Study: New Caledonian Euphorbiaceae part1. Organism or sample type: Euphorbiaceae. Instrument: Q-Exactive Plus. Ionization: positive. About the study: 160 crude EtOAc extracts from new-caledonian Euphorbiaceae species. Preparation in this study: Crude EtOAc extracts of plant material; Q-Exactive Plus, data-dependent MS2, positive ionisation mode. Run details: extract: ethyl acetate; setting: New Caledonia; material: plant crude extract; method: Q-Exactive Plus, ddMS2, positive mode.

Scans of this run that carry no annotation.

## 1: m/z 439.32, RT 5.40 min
81.0704/66%
95.0861/100%
107.0858/79%
109.1014/81%
119.0858/77%
121.1014/90%
133.1012/77%
135.1170/62%
145.1012/47%
147.1169/70%
149.1322/52%
159.1167/50%
161.1326/60%
173.1326/55%
175.1485/64%
187.1485/76%
189.1642/54%
201.1645/50%

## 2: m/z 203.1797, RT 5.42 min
69.0706/10%
81.0704/24%
93.0703/17%
95.0859/56%
105.0702/35%
107.0859/34%
109.1015/44%
119.0857/31%
121.1014/24%
123.1170/10%
133.1014/38%
143.0857/20%
147.1169/56%
157.1012/8%
161.1326/27%
175.1484/11%
185.1324/10%
203.1795/100%

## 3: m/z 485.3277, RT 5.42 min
69.0705/55%
81.0704/61%
95.0860/92%
105.0702/43%
107.0860/73%
109.1015/47%
119.0858/79%
121.1013/79%
133.1014/45%
135.1169/59%
147.1168/49%
149.1325/74%
175.1481/100%
187.1480/59%
203.1435/49%
249.1480/53%
421.3109/44%
467.3150/58%

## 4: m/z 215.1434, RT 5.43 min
81.0705/6%
93.0704/7%
95.0860/7%
105.0704/11%
119.0859/13%
131.0857/14%
145.1013/19%
155.0857/11%
159.0806/13%
159.1169/23%
169.1013/11%
173.0963/7%
173.1328/8%
182.1092/10%
187.1121/10%
187.1483/19%
197.1326/22%
215.1433/100%

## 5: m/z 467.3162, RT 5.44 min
81.0705/84%
95.0860/80%
107.0859/62%
109.1014/52%
119.0859/72%
121.1013/46%
133.1014/60%
145.1013/83%
149.1325/83%
159.1169/48%
173.1326/52%
175.1483/100%
187.1480/67%
203.1431/52%
215.1435/54%
339.2320/73%
421.3109/58%
467.3196/100%

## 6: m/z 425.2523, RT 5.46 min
69.0706/16%
81.0706/60%
95.0862/52%
107.0860/18%
109.1016/46%
121.1015/22%
123.1172/63%
135.1173/20%
147.1173/17%
173.1332/15%
175.1484/16%
177.1644/14%
189.1642/20%
199.1488/15%
213.1646/14%
365.2314/14%
379.3369/21%
425.2523/100%

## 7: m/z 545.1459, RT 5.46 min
414.0745/8%
427.0819/27%
428.0881/8%
429.1014/23%
441.1001/14%
444.0838/13%
445.0927/30%
455.0769/7%
456.0847/18%
459.1087/100%
460.1131/21%
470.1012/22%
471.1088/42%
472.0811/7%
487.1038/57%
488.1088/9%
502.1287/9%
545.1458/10%

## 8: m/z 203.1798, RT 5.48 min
64.0122/5%
67.0551/6%
69.0707/8%
81.0706/48%
93.0706/11%
95.0862/64%
105.0705/25%
107.0862/30%
109.1018/39%
119.0861/30%
121.1017/19%
123.1173/9%
133.1016/34%
135.1171/6%
147.1172/79%
161.1329/28%
175.1486/13%
203.1800/100%

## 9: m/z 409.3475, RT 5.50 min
81.0705/62%
95.0860/100%
107.0859/57%
109.1015/58%
119.0858/36%
121.1015/60%
135.1168/42%
137.1326/30%
139.1117/43%
147.1169/37%
149.1326/41%
161.1328/28%
173.1325/35%
175.1481/28%
177.1639/36%
187.1482/43%
189.1638/38%
215.1797/39%

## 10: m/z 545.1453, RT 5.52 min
63.9862/14%
414.0733/9%
415.0817/7%
427.0820/27%
428.0884/10%
429.1009/19%
441.0991/15%
444.0866/10%
445.0926/32%
456.0847/23%
459.1084/100%
460.1129/20%
470.1000/23%
471.1084/42%
472.0716/9%
487.1031/55%
502.1264/9%
545.1450/10%

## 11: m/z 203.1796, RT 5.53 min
67.0549/5%
69.0704/9%
81.0704/32%
91.0544/5%
93.0703/11%
95.0859/62%
105.0701/28%
107.0857/32%
109.1014/46%
119.0857/41%
121.1013/19%
123.1168/11%
133.1011/38%
135.1168/5%
147.1167/72%
161.1324/27%
175.1479/12%
203.1793/100%

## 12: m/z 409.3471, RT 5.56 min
81.0704/57%
95.0859/100%
107.0858/56%
109.1015/49%
119.0857/37%
121.1014/58%
133.1012/35%
135.1169/42%
145.1012/35%
147.1167/38%
149.1325/34%
159.1169/32%
173.1325/36%
175.1482/34%
177.1637/35%
187.1481/49%
189.1637/38%
215.1795/31%

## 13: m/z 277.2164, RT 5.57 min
67.0549/30%
69.0705/6%
79.0548/26%
81.0704/26%
83.0860/10%
91.0547/8%
93.0703/48%
95.0860/22%
105.0701/5%
107.0858/31%
109.1014/9%
119.0858/7%
121.1014/100%
133.1012/8%
135.1169/54%
147.1166/6%
149.1325/12%
277.2163/17%

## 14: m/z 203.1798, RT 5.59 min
67.0547/5%
69.0704/9%
81.0703/30%
91.0546/6%
93.0702/10%
95.0858/56%
105.0701/29%
107.0857/34%
109.1013/40%
119.0856/29%
121.1012/20%
123.1168/8%
133.1011/43%
135.1167/6%
147.1167/76%
161.1324/24%
175.1478/12%
203.1792/100%

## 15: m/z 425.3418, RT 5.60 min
81.0704/71%
95.0860/90%
107.0859/57%
109.1015/78%
119.0857/48%
121.1014/74%
123.1170/87%
133.1013/44%
135.1169/100%
147.1169/40%
149.1324/28%
163.1482/35%
175.1483/37%
177.1639/50%
189.1638/71%
203.1794/55%
215.1794/58%
243.2108/31%

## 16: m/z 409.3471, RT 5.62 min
81.0704/50%
93.0703/31%
95.0860/100%
105.0703/35%
107.0859/66%
109.1015/53%
119.0859/37%
121.1014/48%
133.1013/33%
135.1169/39%
147.1168/46%
149.1325/55%
161.1324/33%
163.1482/30%
175.1482/36%
177.1635/32%
187.1483/45%
189.1637/36%

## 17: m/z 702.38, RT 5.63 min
185.0420/3%
259.0796/2%
347.0953/6%
348.0990/2%
421.1327/2%
539.3196/100%
540.3232/52%
541.3248/4%
702.3757/59%

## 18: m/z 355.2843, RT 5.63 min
67.0549/49%
69.0705/41%
81.0704/98%
83.0860/38%
93.0703/32%
95.0860/100%
97.1017/24%
107.0860/41%
109.1015/68%
119.0857/44%
121.1014/62%
123.1171/40%
133.1013/37%
135.1170/37%
147.1171/22%
161.1325/29%
175.1483/24%
309.2579/36%

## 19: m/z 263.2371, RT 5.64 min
57.0707/16%
67.0550/61%
69.0706/19%
79.0550/15%
81.0706/98%
83.0862/21%
93.0705/23%
95.0861/100%
107.0861/17%
109.1017/59%
119.0860/15%
121.1016/24%
123.1172/27%
133.1016/24%
147.1171/19%
161.1327/17%
245.2268/27%
263.2374/21%

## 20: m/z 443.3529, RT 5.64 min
63.8840/41%
81.0706/54%
95.0862/100%
107.0860/45%
109.1017/61%
119.0859/39%
121.1016/63%
133.1016/45%
135.1171/59%
147.1171/32%
149.1331/36%
159.1170/35%
161.1325/33%
175.1485/41%
177.1640/50%
187.1486/47%
201.1637/31%
205.1589/37%

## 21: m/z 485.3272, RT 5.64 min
81.0706/38%
95.0862/100%
107.0861/28%
109.1016/22%
111.0810/26%
119.0859/38%
121.1015/59%
123.1171/24%
133.1015/26%
135.1172/38%
145.1016/28%
157.1014/28%
159.1171/31%
187.1482/35%
213.1644/30%
229.1954/36%
309.2581/34%
485.3251/29%

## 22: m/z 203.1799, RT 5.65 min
67.0548/7%
69.0705/10%
81.0705/23%
91.0547/6%
93.0705/12%
95.0860/57%
105.0703/28%
107.0860/38%
109.1016/42%
119.0858/32%
121.1015/22%
123.1171/9%
133.1014/51%
135.1171/6%
147.1170/66%
161.1327/30%
175.1484/13%
203.1797/100%

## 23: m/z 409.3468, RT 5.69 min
81.0705/58%
95.0860/100%
105.0703/41%
107.0859/75%
109.1015/67%
119.0858/35%
121.1014/58%
133.1012/40%
135.1170/45%
147.1168/51%
149.1326/63%
161.1325/36%
163.1482/44%
175.1483/42%
177.1638/42%
187.1482/60%
189.1640/36%
203.1795/35%

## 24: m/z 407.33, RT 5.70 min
81.0706/66%
95.0862/90%
107.0861/85%
109.1017/70%
119.0861/65%
121.1017/83%
123.1173/56%
133.1016/53%
135.1172/44%
145.1016/53%
147.1172/49%
173.1330/63%
175.1487/47%
187.1486/74%
201.1643/51%
213.1644/55%
214.1721/61%
215.1799/100%

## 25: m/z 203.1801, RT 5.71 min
67.0550/6%
69.0706/10%
81.0705/40%
93.0704/15%
95.0860/59%
105.0703/30%
107.0859/33%
109.1015/45%
119.0858/30%
121.1014/20%
123.1171/10%
133.1013/39%
135.1171/6%
147.1169/89%
148.1199/6%
161.1327/24%
175.1484/10%
203.1796/100%

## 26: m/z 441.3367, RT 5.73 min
81.0704/54%
95.0860/100%
107.0858/67%
109.1014/67%
119.0856/54%
121.1014/59%
133.1013/53%
135.1169/52%
147.1171/53%
149.1325/38%
159.1168/38%
161.1326/45%
163.1485/55%
175.1481/49%
187.1480/59%
189.1638/94%
191.1432/51%
203.1797/55%

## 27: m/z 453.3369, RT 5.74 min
81.0702/48%
95.0858/100%
107.0857/70%
109.1013/65%
119.0855/62%
121.1010/61%
133.1012/47%
135.1166/44%
145.1009/46%
147.1167/46%
159.1165/53%
175.1479/81%
187.1476/82%
189.1633/53%
201.1634/79%
217.1581/39%
407.3309/58%
453.3373/63%

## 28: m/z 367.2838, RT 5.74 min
55.0549/10%
57.0705/22%
67.0547/6%
69.0704/16%
81.0702/8%
83.0859/9%
85.1015/11%
95.0858/10%
97.1014/8%
109.1013/8%
113.0961/8%
125.0596/15%
137.0595/100%
151.0752/5%
163.0751/23%
177.0907/35%
191.1063/10%
349.2729/16%

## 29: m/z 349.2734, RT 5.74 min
55.0549/11%
57.0705/31%
67.0547/7%
69.0704/17%
81.0702/8%
83.0859/10%
85.1015/16%
95.0857/11%
97.1014/8%
109.1013/9%
113.0961/12%
125.0596/20%
127.1116/9%
137.0595/100%
163.0750/21%
177.0907/35%
191.1062/7%
349.2731/30%

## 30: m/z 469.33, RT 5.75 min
81.0700/35%
95.0855/60%
105.0699/42%
107.0855/73%
109.1010/41%
119.0852/57%
121.1010/52%
133.1007/51%
145.1004/41%
147.1163/37%
159.1161/32%
163.1476/32%
173.1318/44%
175.1475/100%
187.1471/40%
199.1475/35%
201.1633/50%
405.3151/33%
